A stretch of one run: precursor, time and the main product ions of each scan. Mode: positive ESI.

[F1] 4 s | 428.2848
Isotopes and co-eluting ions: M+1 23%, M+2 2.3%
Mass int
53.0717 1
55.0556 1
60.9838 1
176.1622 1
333.1051 1
372.2216 2
428.2845 100

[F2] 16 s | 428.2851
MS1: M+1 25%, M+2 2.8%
Mass int
60.9828 1
61.0830 1
71.9290 1
126.9426 1
372.2212 2
428.2849 100

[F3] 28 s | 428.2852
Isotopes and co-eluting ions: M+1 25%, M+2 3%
Mass int
131.0360 1
215.7549 2
215.7803 2
234.8334 1
372.2213 2
428.2843 100

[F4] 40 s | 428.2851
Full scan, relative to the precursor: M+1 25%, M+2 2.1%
Mass int
60.9855 1
115.8727 1
175.1790 1
230.8423 1
302.1596 1
372.2248 1
406.9992 1
428.2850 100

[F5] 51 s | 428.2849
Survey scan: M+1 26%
Mass int
60.9329 1
139.0247 1
147.0152 1
214.0574 1
214.9556 5
271.2866 1
291.0968 1
304.0032 1
314.9131 1
372.2229 1
428.2847 100

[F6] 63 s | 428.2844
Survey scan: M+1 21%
Mass int
60.9329 1
192.0466 1
214.9485 5
230.9865 1
372.2206 1
419.0460 1
428.2842 100

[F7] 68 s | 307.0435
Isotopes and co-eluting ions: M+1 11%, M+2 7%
Mass int
67.0401 3
175.0020 100
175.0227 25
219.2523 8
307.0435 73

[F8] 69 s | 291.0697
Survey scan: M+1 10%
Mass int
159.0277 100
291.0695 7

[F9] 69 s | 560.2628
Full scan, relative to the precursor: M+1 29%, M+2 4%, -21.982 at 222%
Mass int
214.9987 2
560.2621 100

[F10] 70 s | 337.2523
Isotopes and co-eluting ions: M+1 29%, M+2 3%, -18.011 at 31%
Mass int
81.0704 2
85.0653 4
95.0861 2
109.1012 1
121.1009 2
123.0803 1
143.0851 2
145.1007 2
159.1172 3
171.1168 3
183.1168 2
185.1322 1
187.1117 1
197.1329 2
199.1483 2
209.1326 34
211.1480 4
213.1632 2
215.1849 3
223.1485 5
225.1637 3
227.1430 22
227.1795 2
237.1642 4
239.1782 2
241.1582 3
249.1627 1
255.1740 2
263.1806 2
277.1947 2
281.1894 1
293.2263 4
295.2039 1
309.2565 1
319.2421 36
337.2518 100

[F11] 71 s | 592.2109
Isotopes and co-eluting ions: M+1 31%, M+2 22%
Mass int
60.9113 1
215.0341 2
592.2104 100

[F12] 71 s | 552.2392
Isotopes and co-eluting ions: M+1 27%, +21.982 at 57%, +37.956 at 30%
Mass int
60.9086 6
71.0860 4
109.1012 3
163.9779 63
215.0200 12
215.0464 7
409.2175 3
427.2245 85
534.1416 3
534.2286 38
552.2365 100

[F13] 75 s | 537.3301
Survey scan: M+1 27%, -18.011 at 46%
Mass int
60.9788 2
148.0039 4
163.9785 1
208.1289 1
210.1107 2
214.8196 9
221.8135 1
226.0834 5
226.1041 1
240.1194 3
320.2561 2
336.2476 3
350.2073 4
412.2536 6
501.2304 2
519.2440 3
519.3381 1
537.3286 100

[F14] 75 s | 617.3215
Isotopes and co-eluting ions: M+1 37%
Mass int
76.0222 3
81.0703 3
95.0863 3
121.1009 4
145.0606 4
162.0218 11
163.1118 3
170.1181 4
177.0320 4
179.0484 25
187.0531 4
199.0718 3
215.0481 3
231.0430 16
233.0594 39
247.2061 6
275.1990 18
289.1625 9
292.2263 25
293.2113 8
306.1875 8
307.1723 11
308.0916 8
323.2151 4
324.1995 7
349.2306 5
350.2148 13
367.2411 16
378.2114 4
425.2447 6
452.2580 28
470.2682 100
479.2526 4
524.2808 5
542.2892 32
617.3143 4

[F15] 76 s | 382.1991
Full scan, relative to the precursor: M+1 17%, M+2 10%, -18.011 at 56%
Mass int
100.1126 4
126.0219 7
151.8376 3
201.9331 5
210.0891 8
216.7520 15
226.2356 3
257.1901 8
285.2307 4
296.1232 31
304.8855 4
359.0325 4
364.2085 10
382.2029 100

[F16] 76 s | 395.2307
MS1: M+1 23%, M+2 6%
Mass int
58.9139 2
95.0856 2
152.1867 1
261.7941 2
350.2241 2
377.2375 3
395.2308 100

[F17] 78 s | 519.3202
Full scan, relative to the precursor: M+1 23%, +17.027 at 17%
Mass int
51.9291 1
148.0033 1
210.1104 3
217.0694 2
217.0939 3
224.1264 8
226.0833 2
277.8682 1
316.2264 2
318.2404 10
320.2554 1
332.2232 9
519.3163 100

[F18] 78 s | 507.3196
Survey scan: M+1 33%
Mass int
54.0264 1
190.9040 1
194.1159 3
196.0943 10
210.1100 13
212.0685 6
215.2338 11
248.7320 2
318.2414 3
319.2453 3
320.2563 11
334.2401 18
350.2275 2
507.3224 100

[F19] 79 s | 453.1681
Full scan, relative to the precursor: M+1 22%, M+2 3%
Mass int
81.0701 2
95.0857 2
100.1126 2
155.0689 2
174.9975 1
217.9434 2
264.2298 2
275.0946 2
344.1440 2
357.2490 2
453.1665 100

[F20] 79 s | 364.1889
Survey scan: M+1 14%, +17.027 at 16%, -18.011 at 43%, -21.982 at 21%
Mass int
65.0769 11
89.0609 17
92.9828 12
180.1008 12
194.1172 15
196.0954 17
200.9539 11
201.9344 51
204.1407 11
210.1101 100
216.9287 12
248.1256 85
318.2413 15
320.2231 18
336.2155 12
346.2009 12

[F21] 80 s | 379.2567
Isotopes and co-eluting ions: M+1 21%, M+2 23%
Mass int
215.2607 2
316.2261 1
334.2356 7
361.2471 1
379.2578 100

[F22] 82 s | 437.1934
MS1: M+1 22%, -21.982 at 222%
Mass int
303.1212 2
437.1935 100

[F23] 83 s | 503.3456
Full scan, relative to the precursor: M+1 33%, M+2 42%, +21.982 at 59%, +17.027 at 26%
Mass int
88.1124 1
148.0035 1
210.1100 16
316.2247 28
503.3440 100

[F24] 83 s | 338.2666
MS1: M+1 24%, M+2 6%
Mass int
81.0701 1
191.0399 1
209.1320 1
210.1360 1
228.1465 1
320.2474 2
338.2655 100

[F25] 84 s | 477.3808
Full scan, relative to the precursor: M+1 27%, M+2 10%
Mass int
60.0814 3
102.1281 100
182.0787 6
210.1106 4
290.2093 10
318.2400 15
335.2317 4
363.2610 4

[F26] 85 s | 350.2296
Mass int
180.1004 1
194.1157 2
208.0966 1
221.2327 1
222.1102 1
332.2191 2
350.2306 100

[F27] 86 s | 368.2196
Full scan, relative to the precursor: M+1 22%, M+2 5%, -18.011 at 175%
Mass int
85.0289 75
85.8725 33
215.9246 31
298.9911 34
332.2193 61
338.9238 31
350.2294 100

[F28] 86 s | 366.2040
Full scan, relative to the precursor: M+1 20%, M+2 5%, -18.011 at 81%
Mass int
165.0334 8
194.1146 14
196.0940 13
208.0932 10
210.1098 33
222.1100 18
224.1261 24
250.1420 13
266.1364 16
280.1518 100
302.2029 11
319.2283 10
348.2151 44

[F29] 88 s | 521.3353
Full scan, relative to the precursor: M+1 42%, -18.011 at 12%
Mass int
57.9059 10
68.0898 10
118.1134 10
177.0515 11
180.0989 12
194.1154 20
210.1103 43
224.0893 32
224.1248 73
226.0843 28
292.2245 13
318.2395 29
320.2560 86
334.2397 100
476.3868 13

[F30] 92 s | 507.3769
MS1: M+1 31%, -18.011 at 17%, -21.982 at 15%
Mass int
210.1102 22
215.2624 4
319.2452 1
320.2559 20
507.3790 100

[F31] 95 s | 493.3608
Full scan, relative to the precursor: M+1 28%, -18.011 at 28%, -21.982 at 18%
Mass int
95.0855 1
102.1281 3
109.1017 1
168.1380 1
196.0944 20
196.1327 1
210.1102 2
215.2575 1
292.2256 1
306.2398 1
318.2415 1
319.2448 1
320.2558 20
493.3609 100

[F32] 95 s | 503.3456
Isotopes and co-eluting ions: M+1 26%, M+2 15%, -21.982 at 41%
Mass int
88.1125 3
89.1154 1
210.1103 19
224.0879 2
234.1451 1
252.1187 1
316.2245 27
503.3421 100

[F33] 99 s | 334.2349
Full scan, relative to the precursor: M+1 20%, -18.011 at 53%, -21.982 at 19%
Mass int
334.2350 100

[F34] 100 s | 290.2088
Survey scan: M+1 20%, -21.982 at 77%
Mass int
217.7527 1
290.2086 100

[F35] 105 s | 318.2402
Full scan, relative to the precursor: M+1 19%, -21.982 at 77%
Mass int
216.9553 1
318.2401 100

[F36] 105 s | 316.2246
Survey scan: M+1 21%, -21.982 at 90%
Mass int
218.5433 1
316.2246 100

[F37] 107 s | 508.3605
Mass int
210.1102 48
210.1313 4
211.0938 7
211.1138 18
320.2558 100
321.2593 48

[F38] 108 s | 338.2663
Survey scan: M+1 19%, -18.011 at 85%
Mass int
338.2663 100

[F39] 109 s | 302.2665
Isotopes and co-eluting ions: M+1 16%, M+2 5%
Mass int
284.2562 3
302.2669 100

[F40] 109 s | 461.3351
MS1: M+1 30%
Mass int
182.0790 32
182.1536 3
196.0949 7
210.1101 100
274.2116 5
461.3301 49

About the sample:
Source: Mus musculus
MS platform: Thermo Q Exactive HF-X Orbitrap
Genotype: wild type
Material: liver
Extract: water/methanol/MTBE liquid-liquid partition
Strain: C57BL/6J
Method: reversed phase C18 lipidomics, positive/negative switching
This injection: experimental factor(s): p53 +/+
Project: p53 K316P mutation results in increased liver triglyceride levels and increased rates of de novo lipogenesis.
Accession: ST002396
